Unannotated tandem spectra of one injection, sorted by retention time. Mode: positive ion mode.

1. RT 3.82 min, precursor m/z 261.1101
strong (>30%): 261.1099
medium (5-30%): 90.9768 136.0761 123.0807 120.0809 70.0655 95.0855 99.0804 214.2171 91.8894
weak (<5%): 80.9479 86.0601 201.1837 141.0655 97.1013 81.0859 55.9947

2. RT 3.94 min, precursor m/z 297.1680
strong (>30%): 297.1678
medium (5-30%): 223.0605 95.0855 81.0700 121.1014 109.1014 67.0545 123.0806 246.7602 163.9520
weak (<5%): 236.9679 73.0154

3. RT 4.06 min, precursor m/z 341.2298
strong (>30%): 341.2299
medium (5-30%): 90.9768 91.8881 204.9583 95.0855 289.1792 93.0701 235.7375 210.8527 70.0655 147.0463 91.0544
weak (<5%): 249.2070 219.7877 81.0700 61.9139

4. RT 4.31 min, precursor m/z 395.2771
strong (>30%): 395.2766
medium (5-30%): 89.0598 209.0449 109.0649 195.1231 69.0702 339.3912 315.1182 202.0559 116.9729 55.0547 81.0701 68.0218 119.0300 74.0255 58.9445

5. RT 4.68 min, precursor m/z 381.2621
strong (>30%): 381.2614
medium (5-30%): 91.8890 95.0855 120.0525 285.8789 248.8694 85.0650 242.9738 228.8529 317.8340 237.1864 113.0599 60.0927

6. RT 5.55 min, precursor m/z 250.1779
strong (>30%): 250.1776
medium (5-30%): 80.9480 90.9767 59.0496 67.0545 156.0891 230.9621 217.8522 95.9640 65.9981
weak (<5%): 81.0701 144.9450 55.9928 69.9701 63.9388

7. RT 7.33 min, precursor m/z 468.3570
strong (>30%): 468.3578
medium (5-30%): 89.0597 283.1753 133.0863 90.9768 186.0654 128.9539 91.8877 226.9514 158.9641 158.8819 266.2779 172.9136 176.1080 53.9407 81.0702 163.2049 179.9167

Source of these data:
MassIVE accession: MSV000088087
